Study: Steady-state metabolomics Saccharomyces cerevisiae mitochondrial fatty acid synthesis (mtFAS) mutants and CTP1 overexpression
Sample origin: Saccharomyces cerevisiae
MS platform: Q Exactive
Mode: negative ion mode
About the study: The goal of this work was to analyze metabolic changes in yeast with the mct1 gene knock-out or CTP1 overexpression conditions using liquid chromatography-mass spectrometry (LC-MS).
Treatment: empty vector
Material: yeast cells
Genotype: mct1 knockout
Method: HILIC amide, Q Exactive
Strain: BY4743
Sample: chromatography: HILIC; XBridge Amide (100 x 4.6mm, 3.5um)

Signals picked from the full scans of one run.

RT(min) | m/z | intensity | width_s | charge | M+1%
8.91 | 217.030 | 8.8e6 | 1 | - | -
8.91 | 117.020 | 7.1e6 | 1 | - | -
8.91 | 193.035 | 7.0e6 | 1 | - | -
8.91 | 83.014 | 5.9e6 | 4 | 1 | 5
8.91 | 115.004 | 5.7e6 | 1 | - | -
8.91 | 128.036 | 5.3e6 | 2 | - | -
8.91 | 145.015 | 5.1e6 | 1 | - | -
8.91 | 111.020 | 4.5e6 | 1 | - | -
8.91 | 112.041 | 3.8e6 | 1 | - | -
8.91 | 165.040 | 3.8e6 | 1 | - | -
8.91 | 164.072 | 3.5e6 | 1 | - | -
8.91 | 111.009 | 3.2e6 | 2 | - | -
8.91 | 103.004 | 3.0e6 | 2 | - | -
8.91 | 158.082 | 2.8e6 | 1 | - | -
8.91 | 98.025 | 2.8e6 | 1 | - | -
8.91 | 114.020 | 2.4e6 | 1 | - | -
8.93 | 106.041 | 6.8e6 | 1 | - | -
8.93 | 90.010 | 4.0e6 | 1 | - | -
8.93 | 134.036 | 2.4e6 | 2 | - | -
8.93 | 89.027 | 2.6e6 | 3 | - | -
8.95 | 106.041 | 7.6e6 | 1 | - | -
8.95 | 180.067 | 3.4e6 | 2 | - | -
8.95 | 130.041 | 3.4e6 | 1 | - | -
8.95 | 120.057 | 2.4e6 | 1 | - | -
8.95 | 73.029 | 1.7e7 | 2 | - | -
8.95 | 130.088 | 1.6e7 | 2 | 1 | 7
8.95 | 117.020 | 1.4e7 | 1 | 1 | 4
8.95 | 215.033 | 9.4e6 | 1 | - | -
8.95 | 116.929 | 9.3e6 | 1 | - | -
8.95 | 115.004 | 4.7e6 | 1 | - | -
8.95 | 217.030 | 3.4e6 | 1 | - | -
8.98 | 116.072 | 1.6e7 | 1 | - | -
8.98 | 129.020 | 7.4e6 | 2 | - | -
8.98 | 116.929 | 6.4e6 | 1 | - | -
8.98 | 83.014 | 6.1e6 | 1 | - | -
8.98 | 97.030 | 5.9e6 | 8 | - | -
8.99 | 130.088 | 1.3e7 | 1 | 1 | 7
8.99 | 107.037 | 4.0e6 | 1 | - | -
8.99 | 180.067 | 3.3e6 | 1 | - | -
8.99 | 148.052 | 3.1e6 | 2 | - | -
8.99 | 134.036 | 3.0e6 | 1 | - | -
8.99 | 122.036 | 2.5e6 | 1 | - | -
8.99 | 109.041 | 7.5e6 | 1 | - | -
8.99 | 130.041 | 5.5e6 | 1 | - | -
8.99 | 91.030 | 5.4e6 | 1 | - | -
8.99 | 83.025 | 5.1e6 | 1 | - | -
8.99 | 132.057 | 4.9e6 | 1 | - | -
8.99 | 120.057 | 3.8e6 | 1 | - | -
8.99 | 145.052 | 3.6e6 | 1 | - | -
8.99 | 157.052 | 3.0e6 | 1 | - | -
8.99 | 118.041 | 2.9e6 | 1 | - | -
8.99 | 171.068 | 2.8e6 | 1 | - | -
8.99 | 105.046 | 2.7e6 | 2 | - | -
8.99 | 90.010 | 2.6e6 | 1 | - | -
8.99 | 124.052 | 2.5e6 | 2 | - | -
9.00 | 87.009 | 7.4e6 | 1 | - | -
9.01 | 148.044 | 3.1e6 | 2 | - | -
9.01 | 215.033 | 1.9e7 | 1 | 1 | 7
9.01 | 278.124 | 1.2e7 | 3 | - | -
9.01 | 188.093 | 1.1e7 | 2 | - | -
9.01 | 99.009 | 7.8e6 | 1 | - | -
9.01 | 202.109 | 7.0e6 | 3 | - | -
9.01 | 129.020 | 6.4e6 | 4 | - | -
9.01 | 95.014 | 5.7e6 | 2 | - | -
9.01 | 83.014 | 5.2e6 | 2 | - | -
9.01 | 111.020 | 5.1e6 | 2 | - | -
9.01 | 115.004 | 3.9e6 | 1 | - | -
9.01 | 112.041 | 3.2e6 | 1 | - | -
9.01 | 109.041 | 3.1e6 | 1 | - | -
9.01 | 187.025 | 3.0e6 | 3 | - | -
9.01 | 218.013 | 2.9e6 | 3 | 1 | 9
9.01 | 193.035 | 2.9e6 | 1 | - | -
9.01 | 72.993 | 2.8e6 | 1 | - | -
9.01 | 145.014 | 2.8e6 | 1 | - | -
9.01 | 165.040 | 2.6e6 | 2 | - | -
9.01 | 111.009 | 2.5e6 | 3 | - | -
9.02 | 106.041 | 1.1e7 | 1 | - | -
9.02 | 134.895 | 1.3e7 | 2 | - | -
9.02 | 178.051 | 5.7e6 | 2 | - | -
9.02 | 164.072 | 5.0e6 | 1 | - | -
9.02 | 352.064 | 4.4e6 | 3 | - | -
9.02 | 339.096 | 4.4e6 | 4 | 1 | 13
9.02 | 117.929 | 4.4e6 | 3 | - | -
9.02 | 148.044 | 4.3e6 | 1 | - | -
9.02 | 132.868 | 3.0e6 | 3 | - | -
9.04 | 106.041 | 2.0e7 | 1 | - | -
9.04 | 83.025 | 4.3e6 | 1 | - | -
9.04 | 109.041 | 3.8e6 | 1 | - | -
9.04 | 91.030 | 3.3e6 | 1 | - | -
9.04 | 134.036 | 3.1e6 | 3 | - | -
9.04 | 132.057 | 2.8e6 | 1 | - | -
9.04 | 215.033 | 1.0e7 | 2 | - | -
9.04 | 217.030 | 3.2e6 | 2 | - | -
9.04 | 141.020 | 2.4e6 | 3 | - | -
9.05 | 278.981 | 1.8e7 | 1 | 1 | 10
9.05 | 134.895 | 1.6e7 | 1 | - | -
9.05 | 128.036 | 1.1e7 | 1 | - | -
9.05 | 292.140 | 8.8e6 | 1 | - | -
9.05 | 178.051 | 7.9e6 | 1 | - | -
9.05 | 367.105 | 7.6e6 | 2 | - | -
9.05 | 378.050 | 6.5e6 | 2 | 1 | 20
9.05 | 175.062 | 6.4e6 | 1 | - | -
9.05 | 361.089 | 5.9e6 | 2 | - | -
9.05 | 164.072 | 5.1e6 | 1 | - | -
9.05 | 136.892 | 5.0e6 | 3 | - | -
9.05 | 148.044 | 4.6e6 | 1 | - | -
9.05 | 259.130 | 4.6e6 | 3 | - | -
9.05 | 242.960 | 4.0e6 | 2 | - | -
9.05 | 125.025 | 3.9e6 | 2 | - | -
9.05 | 180.067 | 3.7e6 | 2 | - | -
9.05 | 312.054 | 3.7e6 | 2 | - | -
9.05 | 392.065 | 3.5e6 | 2 | - | -
9.05 | 272.078 | 3.5e6 | 3 | - | -
9.05 | 298.039 | 3.2e6 | 3 | - | -
9.05 | 466.173 | 3.0e6 | 3 | - | -
9.05 | 390.013 | 3.0e6 | 2 | - | -
9.05 | 195.051 | 2.9e6 | 1 | - | -
9.05 | 310.097 | 2.7e6 | 4 | - | -
9.05 | 277.997 | 2.5e6 | 3 | - | -
9.05 | 220.065 | 2.4e6 | 4 | - | -
9.05 | 135.971 | 2.4e6 | 2 | - | -
9.05 | 262.039 | 2.4e6 | 3 | - | -
9.05 | 87.009 | 1.6e7 | 1 | - | -
9.05 | 83.014 | 4.5e6 | 2 | - | -
9.05 | 89.028 | 3.1e6 | 2 | - | -
9.06 | 120.057 | 2.6e6 | 2 | - | -
9.07 | 157.052 | 2.5e6 | 2 | - | -
9.08 | 106.041 | 1.4e7 | 2 | - | -
9.08 | 83.025 | 5.5e6 | 1 | - | -
9.08 | 90.010 | 3.8e6 | 2 | - | -
9.08 | 109.041 | 3.4e6 | 1 | - | -
9.08 | 122.036 | 3.3e6 | 1 | - | -
9.08 | 120.021 | 2.6e6 | 1 | - | -
9.08 | 129.020 | 5.1e6 | 1 | - | -
9.08 | 83.014 | 3.8e6 | 1 | - | -
9.09 | 71.016 | 2.5e6 | 2 | 1 | 4
9.10 | 85.030 | 1.8e7 | 3 | - | -
9.10 | 87.009 | 1.7e7 | 3 | - | -
9.10 | 99.009 | 1.0e7 | 1 | 1 | 4
9.10 | 129.020 | 6.6e6 | 8 | - | -
9.10 | 83.014 | 4.1e6 | 1 | - | -
9.10 | 85.004 | 3.3e6 | 43 | - | -
9.10 | 116.929 | 1.8e7 | 1 | - | -
9.10 | 134.895 | 1.6e7 | 2 | - | -
9.10 | 178.051 | 9.6e6 | 1 | - | -
9.10 | 278.124 | 8.5e6 | 2 | 1 | 15
9.10 | 215.033 | 8.3e6 | 1 | - | -
9.10 | 175.061 | 6.9e6 | 1 | 1 | 8
9.10 | 188.093 | 6.4e6 | 2 | 1 | 10
9.10 | 136.892 | 4.6e6 | 3 | - | -
9.10 | 111.020 | 4.5e6 | 1 | - | -
9.10 | 216.945 | 2.5e6 | 2 | - | -
9.10 | 117.929 | 2.4e6 | 2 | - | -
9.10 | 217.030 | 2.4e6 | 1 | - | -
9.11 | 278.981 | 1.6e7 | 2 | 1 | 9
9.11 | 200.057 | 1.3e7 | 1 | 1 | 9
9.11 | 361.089 | 9.7e6 | 2 | 1 | 15
9.11 | 292.140 | 7.4e6 | 2 | 1 | 16
9.11 | 378.050 | 7.4e6 | 1 | 1 | 19
9.11 | 367.105 | 5.9e6 | 2 | - | -
9.11 | 202.109 | 5.8e6 | 2 | 1 | 10
9.11 | 392.065 | 4.3e6 | 1 | - | -
9.11 | 259.130 | 4.2e6 | 1 | - | -
9.11 | 242.960 | 3.7e6 | 1 | - | -
9.11 | 164.072 | 3.6e6 | 2 | - | -
9.11 | 390.013 | 3.6e6 | 1 | - | -
9.11 | 312.054 | 3.2e6 | 2 | - | -
9.11 | 180.067 | 2.8e6 | 2 | - | -
9.11 | 398.018 | 2.6e6 | 2 | - | -
9.11 | 577.225 | 2.6e6 | 2 | - | -
9.11 | 148.044 | 2.6e6 | 2 | - | -
9.11 | 298.039 | 2.5e6 | 2 | - | -
9.12 | 87.009 | 1.4e7 | 2 | - | -
9.12 | 83.014 | 4.2e6 | 3 | - | -
9.12 | 178.051 | 8.1e6 | 1 | - | -
9.12 | 91.030 | 4.0e6 | 2 | - | -
9.12 | 107.037 | 2.7e6 | 2 | - | -
9.12 | 73.029 | 1.5e7 | 1 | - | -
9.12 | 109.041 | 5.3e6 | 2 | - | -
9.12 | 83.025 | 4.9e6 | 1 | - | -
9.12 | 132.057 | 3.7e6 | 3 | - | -
9.12 | 134.036 | 3.6e6 | 2 | - | -
9.12 | 122.036 | 3.3e6 | 1 | - | -
9.12 | 145.052 | 2.4e6 | 3 | - | -
9.14 | 178.051 | 8.2e6 | 1 | - | -
9.15 | 83.025 | 5.4e6 | 1 | - | -
9.15 | 91.030 | 4.8e6 | 1 | - | -
9.15 | 109.041 | 4.8e6 | 1 | - | -
9.15 | 90.010 | 4.3e6 | 1 | - | -
9.15 | 122.036 | 3.3e6 | 1 | - | -
9.15 | 120.021 | 2.6e6 | 1 | - | -
9.15 | 92.026 | 2.6e6 | 1 | - | -
9.15 | 116.026 | 2.4e6 | 1 | - | -
9.15 | 134.895 | 5.4e6 | 2 | - | -
9.15 | 215.033 | 2.8e6 | 1 | - | -
9.16 | 85.030 | 9.6e6 | 1 | - | -
9.16 | 178.051 | 1.0e7 | 2 | - | -
9.17 | 90.010 | 3.6e6 | 1 | - | -
9.19 | 85.030 | 1.6e7 | 2 | - | -
9.19 | 83.025 | 6.5e6 | 1 | - | -
9.19 | 109.041 | 5.9e6 | 1 | - | -
9.19 | 91.030 | 5.0e6 | 1 | - | -
9.19 | 132.057 | 4.1e6 | 1 | - | -
9.19 | 83.014 | 3.6e6 | 2 | - | -
9.19 | 107.037 | 2.7e6 | 1 | - | -
9.19 | 118.041 | 2.5e6 | 1 | - | -
9.19 | 73.029 | 1.4e7 | 1 | - | -
9.19 | 87.009 | 1.3e7 | 2 | - | -
9.19 | 95.014 | 4.4e6 | 10 | - | -
9.19 | 130.041 | 4.0e6 | 2 | 1 | 10
9.19 | 90.010 | 3.4e6 | 2 | - | -
9.19 | 134.036 | 3.0e6 | 1 | 1 | 7
9.19 | 145.052 | 2.8e6 | 1 | - | -
9.19 | 148.052 | 2.7e6 | 1 | - | -
9.19 | 157.052 | 2.4e6 | 1 | - | -
9.20 | 120.057 | 2.9e6 | 1 | - | -
9.20 | 178.051 | 1.3e7 | 2 | - | -
9.20 | 586.096 | 2.5e6 | 1 | 1 | 17
9.20 | 334.070 | 1.4e7 | 2 | 1 | 14
9.20 | 130.088 | 7.5e6 | 2 | 1 | 7
9.20 | 200.057 | 3.2e6 | 3 | - | -
9.21 | 85.030 | 1.6e7 | 4 | - | -
9.21 | 116.072 | 5.1e6 | 2 | - | -
9.21 | 83.025 | 3.4e6 | 1 | - | -
9.21 | 83.014 | 3.2e6 | 2 | - | -
9.21 | 116.929 | 9.8e6 | 2 | - | -
9.21 | 134.895 | 9.3e6 | 2 | - | -
9.23 | 278.981 | 4.4e6 | 2 | 1 | 9
9.23 | 586.096 | 3.2e6 | 1 | - | -
9.23 | 136.892 | 2.6e6 | 2 | - | -
9.23 | 83.025 | 5.7e6 | 1 | - | -
9.23 | 91.030 | 4.5e6 | 1 | - | -
9.23 | 90.010 | 4.0e6 | 1 | - | -
9.23 | 132.057 | 3.7e6 | 1 | - | -
9.23 | 130.041 | 3.5e6 | 3 | - | -
9.23 | 93.010 | 3.4e6 | 5 | - | -
9.23 | 134.036 | 3.3e6 | 2 | - | -
9.23 | 122.036 | 2.9e6 | 1 | - | -
9.23 | 145.052 | 2.5e6 | 2 | - | -
9.23 | 148.052 | 2.4e6 | 3 | 1 | 8
9.24 | 73.029 | 1.4e7 | 1 | 1 | 4
9.24 | 361.089 | 6.1e6 | 1 | 1 | 16
9.24 | 109.041 | 5.7e6 | 2 | - | -
9.24 | 129.020 | 5.1e6 | 3 | - | -
9.24 | 175.062 | 3.0e6 | 2 | - | -
9.24 | 83.014 | 2.9e6 | 3 | - | -
9.24 | 107.037 | 2.7e6 | 1 | - | -
9.24 | 278.124 | 2.6e6 | 1 | - | -
9.24 | 215.033 | 2.5e6 | 1 | - | -
9.26 | 178.051 | 1.3e7 | 3 | - | -
9.26 | 73.029 | 1.1e7 | 2 | - | -
9.27 | 586.096 | 6.2e6 | 2 | 1 | 20
9.28 | 134.895 | 8.9e6 | 2 | - | -
9.28 | 116.929 | 6.5e6 | 1 | - | -
9.29 | 90.010 | 2.6e6 | 1 | - | -
9.30 | 178.051 | 8.2e6 | 1 | - | -
9.30 | 129.020 | 2.8e6 | 1 | - | -
9.31 | 87.009 | 8.7e6 | 2 | - | -
9.31 | 116.929 | 7.7e6 | 1 | - | -
9.31 | 136.892 | 4.0e6 | 2 | - | -
9.31 | 116.072 | 3.7e6 | 2 | - | -
9.31 | 175.062 | 3.0e6 | 1 | - | -
9.32 | 178.051 | 5.9e6 | 2 | - | -
9.32 | 130.088 | 5.7e6 | 2 | 1 | 8
9.32 | 291.091 | 3.3e6 | 6 | - | -
9.32 | 130.041 | 2.9e6 | 1 | - | -
9.32 | 390.013 | 2.5e6 | 5 | - | -
9.32 | 586.096 | 8.0e6 | 2 | 1 | 20
9.33 | 73.029 | 1.6e7 | 2 | - | -
9.34 | 106.041 | 1.3e7 | 2 | - | -
9.34 | 83.025 | 3.9e6 | 1 | - | -
9.34 | 90.010 | 3.5e6 | 1 | - | -
9.34 | 93.010 | 3.1e6 | 3 | - | -
9.34 | 109.041 | 2.8e6 | 2 | - | -
9.34 | 91.030 | 2.4e6 | 2 | - | -
9.34 | 87.009 | 8.7e6 | 2 | - | -
9.35 | 129.020 | 4.3e6 | 3 | - | -
9.35 | 83.025 | 5.1e6 | 1 | - | -
9.35 | 109.041 | 4.5e6 | 1 | 1 | 5
9.35 | 91.030 | 3.3e6 | 1 | - | -
9.35 | 130.041 | 3.1e6 | 2 | - | -
9.35 | 93.010 | 3.1e6 | 2 | - | -
9.35 | 132.057 | 2.8e6 | 1 | - | -
9.35 | 122.036 | 2.5e6 | 2 | - | -
9.36 | 90.010 | 3.3e6 | 2 | - | -
9.37 | 290.088 | 1.3e7 | 2 | 1 | 12
9.37 | 586.096 | 8.0e6 | 1 | 1 | 19
9.37 | 134.036 | 2.8e6 | 2 | - | -
9.38 | 87.009 | 5.9e6 | 3 | - | -
9.38 | 129.020 | 3.0e6 | 2 | - | -
9.38 | 71.014 | 9.2e6 | 2 | - | -
9.40 | 134.895 | 8.0e6 | 1 | - | -
9.41 | 85.030 | 1.0e7 | 4 | - | -
9.41 | 129.020 | 4.2e6 | 3 | - | -
9.41 | 106.041 | 6.5e6 | 1 | - | -
9.42 | 586.096 | 1.4e7 | 2 | 1 | 19
9.42 | 290.088 | 8.8e6 | 2 | 1 | 12
9.42 | 130.088 | 5.7e6 | 2 | 1 | 8
9.43 | 134.895 | 1.4e7 | 1 | - | -
9.43 | 195.051 | 8.1e6 | 2 | - | -
9.43 | 136.892 | 4.2e6 | 1 | - | -
9.43 | 216.945 | 4.1e6 | 1 | - | -
9.43 | 278.981 | 3.5e6 | 1 | - | -
9.43 | 378.050 | 2.5e6 | 2 | - | -
9.43 | 175.062 | 2.5e6 | 1 | - | -
9.43 | 90.010 | 4.8e6 | 1 | - | -
9.43 | 130.041 | 3.8e6 | 1 | - | -
9.43 | 120.057 | 2.6e6 | 1 | 1 | 6
9.44 | 106.041 | 1.3e7 | 1 | 1 | 5
9.44 | 73.030 | 1.0e7 | 2 | 1 | 8
9.44 | 83.025 | 3.6e6 | 1 | - | -
9.44 | 93.010 | 3.4e6 | 4 | - | -
9.44 | 134.036 | 2.9e6 | 1 | - | -
9.44 | 132.057 | 2.6e6 | 1 | - | -
9.44 | 129.020 | 5.2e6 | 5 | - | -
9.44 | 109.041 | 3.6e6 | 1 | 1 | 7
9.44 | 95.014 | 3.2e6 | 11 | - | -
9.45 | 87.009 | 1.1e7 | 2 | - | -
9.45 | 99.009 | 7.7e6 | 1 | 1 | 5
9.45 | 116.072 | 3.6e6 | 2 | - | -
9.45 | 73.032 | 3.3e6 | 1 | - | -
9.46 | 90.010 | 2.6e6 | 1 | - | -
9.46 | 130.041 | 2.5e6 | 1 | - | -
9.48 | 134.895 | 1.1e7 | 1 | - | -
9.48 | 88.041 | 3.0e6 | 1 | - | -
9.48 | 175.061 | 2.6e6 | 1 | - | -
9.49 | 586.096 | 9.1e6 | 3 | - | -
9.49 | 282.065 | 4.2e6 | 3 | 1 | 12
9.49 | 278.981 | 3.7e6 | 2 | 1 | 8
9.50 | 195.051 | 1.9e7 | 2 | 1 | 7
9.50 | 134.895 | 1.3e7 | 1 | - | -
9.50 | 130.088 | 7.3e6 | 2 | 1 | 8
9.50 | 136.892 | 4.0e6 | 2 | - | -
9.50 | 116.072 | 3.8e6 | 2 | 1 | 5
9.50 | 216.945 | 3.4e6 | 2 | - | -
9.50 | 175.061 | 2.9e6 | 2 | 1 | 9
9.51 | 85.030 | 9.6e6 | 4 | - | -
9.51 | 109.041 | 5.9e6 | 1 | - | -
9.51 | 83.025 | 5.2e6 | 1 | - | -
9.51 | 91.030 | 4.7e6 | 1 | - | -
9.51 | 132.057 | 3.9e6 | 1 | - | -
9.51 | 130.041 | 3.7e6 | 1 | - | -
9.51 | 107.037 | 3.1e6 | 1 | - | -
9.51 | 134.036 | 2.9e6 | 1 | - | -
9.51 | 178.051 | 2.6e6 | 2 | - | -
9.51 | 122.036 | 2.5e6 | 1 | - | -
9.51 | 148.052 | 2.5e6 | 1 | - | -
9.51 | 145.052 | 2.4e6 | 1 | - | -
9.51 | 120.057 | 2.4e6 | 1 | - | -
9.51 | 101.025 | 1.6e7 | 8 | - | -
9.51 | 71.014 | 1.5e7 | 2 | - | -
9.51 | 88.041 | 1.1e7 | 1 | - | -
9.51 | 87.009 | 9.0e6 | 7 | - | -
9.51 | 99.009 | 6.0e6 | 1 | - | -
9.53 | 586.096 | 3.4e6 | 2 | - | -
9.53 | 90.010 | 3.2e6 | 1 | - | -
9.53 | 130.041 | 2.9e6 | 2 | - | -
9.54 | 71.014 | 1.5e7 | 3 | - | -
9.54 | 73.029 | 1.9e7 | 1 | 1 | 4
9.54 | 187.109 | 1.2e7 | 2 | - | -
9.54 | 178.051 | 6.2e6 | 1 | - | -
9.54 | 109.041 | 4.9e6 | 1 | - | -
9.54 | 91.030 | 3.6e6 | 2 | - | -
9.54 | 83.025 | 3.4e6 | 2 | 1 | 5
9.54 | 132.057 | 2.8e6 | 2 | 1 | 8
9.56 | 106.041 | 6.1e6 | 2 | - | -
9.56 | 90.010 | 3.3e6 | 2 | - | -
9.56 | 130.041 | 3.1e6 | 1 | - | -
9.56 | 187.109 | 1.9e7 | 2 | - | -
9.56 | 178.051 | 1.1e7 | 2 | - | -
9.56 | 130.088 | 5.3e6 | 2 | 1 | 6
9.56 | 586.096 | 2.6e6 | 1 | - | -
9.57 | 85.030 | 5.3e6 | 2 | - | -
9.57 | 99.009 | 6.8e6 | 1 | - | -
9.57 | 188.057 | 3.2e6 | 1 | - | -
9.57 | 116.072 | 3.1e6 | 2 | - | -
9.57 | 175.062 | 2.5e6 | 1 | - | -
9.59 | 87.009 | 4.8e6 | 2 | - | -
9.59 | 178.051 | 1.3e7 | 1 | - | -
9.60 | 106.041 | 4.0e6 | 1 | - | -
9.60 | 216.944 | 3.0e6 | 2 | - | -
9.61 | 178.051 | 1.9e7 | 1 | - | -
9.61 | 334.070 | 1.2e7 | 1 | 1 | 13
9.61 | 361.089 | 9.9e6 | 1 | 1 | 16
9.61 | 282.065 | 9.5e6 | 2 | 1 | 10
9.61 | 398.018 | 6.8e6 | 2 | 1 | 21
9.61 | 581.166 | 3.9e6 | 1 | 1 | 23
9.61 | 311.038 | 2.7e6 | 2 | 1 | 11
9.61 | 200.057 | 2.6e6 | 2 | - | -
9.61 | 344.098 | 2.5e6 | 1 | - | -
9.61 | 278.981 | 2.5e6 | 2 | - | -
9.61 | 188.057 | 7.6e6 | 2 | - | -
9.61 | 130.088 | 7.2e6 | 2 | 1 | 7
9.61 | 129.020 | 5.1e6 | 5 | - | -
9.61 | 116.072 | 3.9e6 | 2 | - | -
9.61 | 114.056 | 2.8e6 | 2 | - | -
9.61 | 111.020 | 2.5e6 | 2 | - | -
9.61 | 176.057 | 2.5e6 | 2 | - | -
9.62 | 134.895 | 1.4e7 | 2 | - | -
9.62 | 99.009 | 7.9e6 | 1 | 1 | 5
